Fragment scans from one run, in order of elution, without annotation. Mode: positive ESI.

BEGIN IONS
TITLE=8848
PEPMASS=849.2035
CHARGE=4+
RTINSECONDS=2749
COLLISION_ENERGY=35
792.3548 5
831.9116 5
1018.5217 13
1754.0844 4
1837.3273 11
1855.4545 13
1863.2034 5
1875.9401 8
1888.8459 16
1912.5963 8
1916.1882 3
1917.2194 4
1929.5958 10
1930.2141 26
1934.0426 78
1936.2430 4
1938.3317 13
1947.0287 15
1949.9802 33
1950.8900 11
1955.5045 100
1960.6930 18
1961.5592 8
1965.3204 15
1966.7828 3
1969.2756 16
1971.2092 3
1972.0872 32
1973.2015 19
1974.4745 3
1978.9984 14
1984.1161 14
1991.7296 9
1992.4803 25
1997.5856 95
1998.5895 3
END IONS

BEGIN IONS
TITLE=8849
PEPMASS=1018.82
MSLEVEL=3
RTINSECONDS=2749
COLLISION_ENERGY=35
478.2293 7
526.2838 4
673.3986 4
841.0978 5
883.6434 3
887.2255 3
888.5206 4
893.0238 4
893.9718 11
905.0498 7
905.8726 5
911.0146 5
911.6545 8
914.3499 5
920.0608 11
925.9921 6
933.5333 6
935.0232 5
935.7606 5
938.7485 6
942.9785 29
948.7517 38
952.5319 8
957.0952 3
960.2335 4
963.6213 6
966.3058 6
969.7335 100
970.5701 4
971.5160 6
975.4324 8
981.2913 14
986.6130 5
1003.4873 7
1004.1891 7
1007.1913 9
END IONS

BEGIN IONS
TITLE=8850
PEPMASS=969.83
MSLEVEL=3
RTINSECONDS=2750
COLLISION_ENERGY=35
347.3190 10
364.9575 9
393.2036 9
461.4377 12
478.2998 35
504.2738 11
528.4196 14
605.7216 5
647.4435 6
688.7549 14
727.8336 11
736.4571 18
773.1217 14
800.2332 16
811.2559 8
812.4290 28
844.6509 27
846.4737 6
847.7280 8
850.3480 14
851.3736 24
859.4887 9
863.1014 21
864.4081 13
893.0009 20
894.2043 59
899.6819 14
914.2939 34
916.6505 31
919.9191 31
926.1380 100
927.2165 7
931.0125 5
949.3916 8
952.6245 24
954.4971 36
END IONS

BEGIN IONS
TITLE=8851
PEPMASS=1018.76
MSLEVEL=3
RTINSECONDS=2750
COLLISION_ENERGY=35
365.1189 5
452.4646 4
742.4399 4
760.8918 4
772.7098 6
790.7478 5
847.8300 10
860.9706 4
862.2997 11
873.7021 4
883.3937 4
893.8995 17
901.4587 4
905.1292 4
906.6296 3
925.9200 11
933.6830 3
935.5159 4
939.2979 4
943.0129 36
948.5273 18
950.3345 3
952.5146 6
960.3083 7
963.9916 12
966.0283 8
969.6113 100
971.0413 7
971.8159 4
972.9036 4
975.3303 5
980.9680 16
981.9331 5
1001.0679 4
1003.5111 15
1006.9409 16
END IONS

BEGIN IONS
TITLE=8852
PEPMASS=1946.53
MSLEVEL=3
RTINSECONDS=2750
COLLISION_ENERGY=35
1144.0198 17
1169.1799 8
1703.8047 6
1740.9038 22
1762.3071 6
1767.8674 7
1781.7358 7
1798.0308 20
1804.2549 5
1811.5159 9
1817.6526 13
1825.8264 17
1835.9775 9
1837.3445 5
1854.9844 72
1857.2263 18
1869.9299 4
1872.7505 15
1875.9646 5
1879.7910 25
1890.9688 12
1893.6714 5
1895.4360 100
1904.0088 12
1907.8630 21
1910.6855 8
1912.9326 78
1915.0662 10
1917.3516 44
1925.3848 12
1927.1091 30
1929.7678 27
1934.2488 13
1936.4592 12
1939.5105 40
1943.4260 47
END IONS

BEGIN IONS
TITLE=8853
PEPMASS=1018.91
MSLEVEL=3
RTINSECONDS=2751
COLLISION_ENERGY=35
347.0933 2
478.5235 4
673.5165 3
678.6342 3
798.7188 3
847.7727 6
848.5249 2
887.5383 3
894.0842 3
897.5085 3
905.0486 4
906.0553 6
910.7318 5
911.8783 7
914.7689 2
920.2034 11
926.1123 8
933.6039 3
939.6503 4
942.9501 13
943.8279 5
948.9203 37
951.3572 2
952.7847 7
958.3156 3
960.2769 11
963.7859 4
964.4058 2
969.7690 100
971.6377 3
975.5173 2
981.2280 15
986.4019 2
994.8003 2
997.9829 3
1004.0475 14
END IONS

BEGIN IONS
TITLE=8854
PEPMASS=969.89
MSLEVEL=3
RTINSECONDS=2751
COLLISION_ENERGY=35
359.0254 5
395.3690 4
478.3228 18
498.6138 8
508.6192 4
526.1625 10
527.1083 6
688.0488 3
736.9988 13
811.2665 5
821.6215 5
833.7142 5
842.5034 14
844.0968 5
845.0472 9
846.4898 3
850.3345 11
850.9768 19
865.5862 5
893.1270 11
894.2039 63
905.8876 9
910.5925 5
911.4894 19
912.4804 6
919.8847 100
926.3422 45
932.2574 12
932.8844 6
933.7501 3
941.1771 14
944.6641 20
946.1619 10
954.3950 16
955.5447 9
956.2299 4
END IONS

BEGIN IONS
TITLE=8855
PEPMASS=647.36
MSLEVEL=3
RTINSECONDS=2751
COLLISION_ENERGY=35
243.0919 14
258.2154 7
276.9360 9
292.2425 10
338.1830 6
353.3252 8
354.1438 12
356.2467 5
371.1945 33
404.2812 7
405.3926 12
421.1642 28
438.9572 17
449.0814 12
467.0169 54
471.2502 9
473.2270 8
474.3076 4
484.1718 14
489.4851 5
491.6769 5
499.2667 12
501.2878 23
516.2973 25
518.1020 6
519.1955 24
534.3386 22
536.5300 9
562.4971 9
585.1840 7
601.2141 8
602.4881 15
612.1385 18
619.4615 57
629.2723 100
630.4005 77
END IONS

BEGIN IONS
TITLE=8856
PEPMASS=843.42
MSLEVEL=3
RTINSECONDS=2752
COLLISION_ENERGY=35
393.2773 19
421.1493 32
423.4201 13
436.9617 10
459.3901 9
467.0627 10
489.3205 13
506.2044 11
532.3256 8
534.2983 100
541.2422 9
550.2774 71
552.5647 12
558.5032 24
567.2870 11
584.3254 12
586.4380 72
617.2349 19
645.5714 14
647.4700 9
652.1796 10
662.8064 18
663.4410 32
680.5458 11
697.2817 59
698.5574 8
714.7188 29
715.6197 11
730.5102 25
732.3844 12
798.4177 23
799.7047 27
815.4184 87
816.0887 9
825.5156 61
826.2969 77
END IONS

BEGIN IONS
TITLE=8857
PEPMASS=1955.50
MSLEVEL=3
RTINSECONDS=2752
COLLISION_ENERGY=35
1179.2906 4
1738.3281 10
1754.5186 4
1761.2063 3
1806.5410 6
1835.4214 2
1846.1846 4
1858.7039 15
1877.8208 2
1889.3083 3
1890.5300 5
1900.7024 6
1903.8801 3
1909.8044 2
1911.4275 3
1914.5266 8
1919.7361 29
1924.2302 50
1925.3467 40
1928.8821 2
1932.7859 15
1936.0369 20
1937.5745 6
1938.2390 2
1940.1116 15
1941.3196 4
1946.3250 2
1948.0146 21
1949.5002 3
1950.9307 100
1951.6711 4
1953.9436 18
END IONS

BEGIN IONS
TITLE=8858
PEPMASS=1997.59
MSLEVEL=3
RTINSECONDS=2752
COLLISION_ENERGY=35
1726.4863 5
1780.6626 11
1790.2676 3
1829.9827 5
1836.3899 11
1841.5176 5
1861.9971 22
1874.8384 8
1884.0276 19
1887.3457 7
1891.3071 6
1893.4280 6
1907.0264 7
1915.6580 4
1917.2581 12
1922.3884 7
1923.8386 4
1943.2927 18
1944.1907 6
1945.2307 12
1945.9290 5
1947.2922 38
1954.0286 5
1956.9175 6
1962.1431 22
1963.2234 3
1965.0410 5
1977.0825 7
1981.4158 46
1985.5913 19
1986.2136 13
1989.6882 81
1990.4517 5
1991.0771 3
1993.3618 9
1995.0925 100
END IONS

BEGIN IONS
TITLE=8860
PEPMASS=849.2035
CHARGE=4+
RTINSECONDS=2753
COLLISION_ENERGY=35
341.2452 6
969.8040 10
1018.7928 100
1051.1882 5
1923.8572 2
END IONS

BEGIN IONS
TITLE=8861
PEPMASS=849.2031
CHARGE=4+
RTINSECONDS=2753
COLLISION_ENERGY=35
341.2507 7
969.7146 7
1012.7839 2
1018.6856 100
1019.7916 2
1051.1666 5
1968.7535 5
1985.1271 5
1999.7802 5
END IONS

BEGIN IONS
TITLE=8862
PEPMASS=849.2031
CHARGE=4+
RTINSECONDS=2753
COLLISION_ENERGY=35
341.2433 5
969.8821 8
1018.9031 100
END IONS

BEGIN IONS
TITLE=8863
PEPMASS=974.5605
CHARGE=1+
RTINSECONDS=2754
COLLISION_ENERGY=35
328.0792 4
354.1759 3
371.2181 3
405.3113 2
421.2480 8
439.0623 4
457.3500 5
467.3478 6
489.1930 2
499.1024 2
516.2748 4
518.2133 3
519.3392 4
534.3372 12
562.3770 2
567.3410 3
585.3911 7
602.3333 8
611.9839 3
617.2508 4
619.4243 14
629.3145 11
630.3632 16
647.3947 100
663.2880 4
730.4413 2
744.4488 5
748.3133 17
815.4596 4
825.5197 4
826.4589 4
843.5056 67
939.4109 2
956.5364 26
957.5657 4
END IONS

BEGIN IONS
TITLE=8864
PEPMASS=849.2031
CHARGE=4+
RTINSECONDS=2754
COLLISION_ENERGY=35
1018.7434 4
1874.1188 2
1881.9374 2
1895.6257 3
1906.8634 2
1910.7355 3
1918.5304 36
1919.5973 4
1926.4674 6
1930.6418 3
1954.0388 5
1960.2579 8
1964.5529 3
1966.2903 11
1970.0905 5
1972.3937 23
1977.6820 3
1979.0911 11
1981.3772 100
1982.1957 9
1983.4252 6
1984.1591 5
1985.4454 3
1987.5237 5
1989.3029 34
1995.2991 28
1996.1373 26
1999.3810 3
1999.9856 4
END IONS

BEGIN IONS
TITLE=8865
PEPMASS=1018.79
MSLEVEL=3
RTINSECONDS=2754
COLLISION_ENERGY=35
365.2519 3
478.3541 8
833.9067 3
838.8091 3
847.8326 4
879.0894 4
894.0433 9
900.4550 4
905.2192 6
911.1140 12
911.9209 5
914.8021 3
920.1864 17
926.1412 17
933.6511 7
935.3735 5
939.6483 5
943.1410 24
948.6367 33
949.3196 5
952.5488 6
955.4509 3
958.1072 6
960.4792 7
963.9656 12
969.6675 100
971.7698 7
975.2340 4
976.1538 4
981.1073 21
986.5579 3
998.2461 4
1001.4592 3
1003.3337 4
1004.0839 10
1007.1150 5
END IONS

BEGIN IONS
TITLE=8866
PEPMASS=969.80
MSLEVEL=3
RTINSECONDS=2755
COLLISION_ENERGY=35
278.1901 3
320.2442 6
376.7549 4
450.3857 5
478.3569 12
526.5355 10
590.6482 3
634.8517 5
775.5125 6
789.1890 12
811.3832 21
816.4893 8
837.6019 7
844.4263 28
865.3314 2
884.4747 4
885.7867 11
887.4013 15
888.4406 20
893.3874 8
894.4255 21
900.2792 11
901.0334 6
905.7421 17
911.5228 26
920.0219 68
920.6409 13
924.7835 9
926.1500 100
932.3295 15
937.1819 19
939.6053 3
949.0340 8
952.4365 22
955.3480 2
957.5776 7
END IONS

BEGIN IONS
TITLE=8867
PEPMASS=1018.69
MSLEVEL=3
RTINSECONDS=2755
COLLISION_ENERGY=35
461.7519 3
512.3526 3
673.5418 6
794.6221 4
805.4480 5
838.5948 7
840.8634 4
847.5837 8
883.8977 8
896.6825 6
905.1317 5
906.0010 4
910.9692 19
916.6824 5
920.1541 14
922.4216 4
926.0149 9
928.1969 4
933.6882 8
934.8368 7
936.1636 4
939.3323 8
943.0869 34
948.6537 30
952.8136 14
960.3135 6
963.6653 9
969.5999 100
971.3357 4
974.5723 10
975.6594 3
980.9557 12
986.4529 9
1003.4148 10
1004.0747 16
1006.9752 12
END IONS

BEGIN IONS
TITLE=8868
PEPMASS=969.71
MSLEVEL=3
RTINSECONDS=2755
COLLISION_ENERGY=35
473.4470 6
587.4342 8
670.4782 4
676.6149 10
712.3878 14
718.2442 2
736.2363 4
751.7437 6
792.0674 20
832.7314 15
844.3234 14
899.6897 9
914.3851 12
920.1193 100
926.2844 46
935.2651 3
944.3156 17
954.5899 16
END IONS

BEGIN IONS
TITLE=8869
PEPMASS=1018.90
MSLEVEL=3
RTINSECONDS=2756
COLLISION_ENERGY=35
478.2741 4
742.8091 2
827.9801 2
847.4362 4
850.4949 3
894.0757 6
905.4225 11
906.4534 5
907.9784 2
911.5427 7
916.4453 2
920.0536 6
920.6681 4
926.0924 11
933.7324 6
935.4386 2
939.6838 8
943.1969 24
948.8594 42
952.5403 8
953.6819 3
958.1023 4
960.5385 2
964.0717 24
966.4456 2
969.7361 100
970.5120 4
971.8727 10
972.9865 4
975.2819 6
976.1613 4
981.0253 17
981.8750 4
998.1023 4
1003.5901 15
1007.0000 6
END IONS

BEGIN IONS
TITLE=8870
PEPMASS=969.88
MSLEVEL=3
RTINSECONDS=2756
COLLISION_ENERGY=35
347.1234 13
351.5612 11
381.2218 6
395.3563 7
443.3553 4
461.0406 7
478.6688 25
479.5082 2
508.9839 16
526.7241 5
679.6021 5
733.4776 6
769.3615 2
792.8618 6
850.5462 17
868.7523 9
884.8217 52
887.6792 37
890.8641 13
892.7097 9
894.3334 88
894.9684 11
905.0986 72
906.0905 9
911.4802 29
915.3778 19
920.1950 30
921.1400 4
926.1384 100
928.5205 2
932.1595 4
938.5042 8
944.4086 40
949.0523 34
952.6187 32
954.5603 28
END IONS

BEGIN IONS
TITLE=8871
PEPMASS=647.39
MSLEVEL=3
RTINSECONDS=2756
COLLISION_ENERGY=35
240.0395 5
243.1194 9
258.0614 15
292.1393 26
309.0549 5
338.3203 7
353.2494 22
354.1829 11
356.2643 5
371.2037 16
405.2909 17
421.2753 65
466.3533 20
467.2019 42
471.1039 7
473.0989 18
484.2796 7
490.6319 9
499.1368 11
501.1125 18
516.1373 11
518.4149 10
519.2060 19
534.3370 19
536.3130 10
539.0087 4
544.2180 6
546.0483 7
584.3302 10
585.4351 5
602.1772 25
611.4260 5
612.2347 28
619.3858 81
629.3065 100
630.2906 92
END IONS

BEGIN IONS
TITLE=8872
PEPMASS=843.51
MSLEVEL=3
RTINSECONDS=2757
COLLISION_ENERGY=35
354.1891 8
389.6299 5
393.1472 5
403.3679 8
421.1790 33
423.5395 11
436.1113 10
437.3233 6
499.7347 9
506.3164 12
518.2399 6
534.2588 69
541.2094 5
549.7547 17
550.3947 29
552.3519 9
558.4500 28
586.3181 36
645.0745 20
647.3139 17
662.8102 12
663.5446 55
668.6358 5
680.5552 5
685.4002 17
697.3297 27
701.5344 7
712.7173 6
714.4813 27
715.6727 31
730.4561 20
798.4465 31
799.6970 17
815.4394 53
825.5004 100
826.5313 32
END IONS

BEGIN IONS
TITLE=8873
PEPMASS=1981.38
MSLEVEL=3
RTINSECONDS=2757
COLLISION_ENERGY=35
1837.5627 4
1846.6057 4
1876.3110 3
1880.3838 6
1883.6814 5
1884.7207 10
1896.8945 27
1900.7776 6
1910.0291 20
1913.9348 5
1915.0178 6
1925.5286 100
1928.8650 6
1930.5564 10
1932.2322 24
1935.4097 13
1936.3379 27
1941.8235 7
1942.5815 5
1944.3010 16
1946.1843 9
1947.0073 5
1949.7688 5
1954.5417 9
1959.4116 8
1962.9543 17
1966.5330 65
1967.9094 10
1969.6038 4
1970.5542 5
1974.1257 5
1975.6980 18
1977.1023 14
1978.0452 46
1978.8560 4
1979.7646 48
END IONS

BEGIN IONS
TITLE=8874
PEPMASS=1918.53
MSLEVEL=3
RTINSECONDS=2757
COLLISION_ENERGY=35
733.4656 4
1407.3079 4
1642.8616 3
1644.6003 7
1660.3665 7
1729.3525 19
1735.2842 3
1751.8433 9
1779.7729 9
1789.1646 3
1795.8379 4
1803.8174 100
1812.4678 6
1831.2373 10
1857.6882 5
1859.6206 6
1862.0056 24
1867.5818 27
1872.5354 18
1882.2166 5
1882.8503 13
1889.1052 5
1892.4919 7
1895.9016 32
1898.0662 6
1898.9019 7
1901.1741 9
1901.9133 4
1903.5737 40
1905.4224 28
1906.4119 14
1907.1895 12
1907.8645 8
1911.4058 10
1916.1021 41
1917.0146 7
END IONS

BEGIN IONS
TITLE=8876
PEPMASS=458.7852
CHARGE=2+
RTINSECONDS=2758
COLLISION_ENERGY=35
229.1251 30
384.7392 4
393.3545 29
449.9346 12
478.2829 5
688.4363 100
689.4438 16
END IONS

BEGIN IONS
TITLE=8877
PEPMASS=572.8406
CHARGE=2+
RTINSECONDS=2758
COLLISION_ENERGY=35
229.1569 18
439.3428 2
507.4141 15
550.0840 2
563.9221 4
593.4153 3
706.4029 9
916.5219 100
917.6119 24
END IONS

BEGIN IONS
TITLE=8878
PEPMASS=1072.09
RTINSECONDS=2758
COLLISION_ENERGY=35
547.1036 17
649.3498 20
651.1967 12
663.9922 21
688.6525 12
689.9236 15
696.2679 6
703.3524 10
809.7545 6
827.5243 44
836.7080 30
958.9048 23
962.9845 17
997.1107 6
1008.8918 100
1034.1101 14
1039.4584 34
1043.8149 19
1050.7584 48
1053.6230 6
1056.0444 55
END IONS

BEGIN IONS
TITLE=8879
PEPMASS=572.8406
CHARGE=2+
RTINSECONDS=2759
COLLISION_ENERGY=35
229.1313 21
439.3384 3
507.5319 17
563.8575 5
593.4225 2
706.4023 8
707.4775 3
803.6365 2
916.5481 100
917.5370 43
918.5932 4
END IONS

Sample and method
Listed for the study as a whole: food metagenome, blank sample
MS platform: LTQ-FT (Thermo Fisher Scientific)
Sample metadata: organism: food metagenome; food: Yogurt
Project: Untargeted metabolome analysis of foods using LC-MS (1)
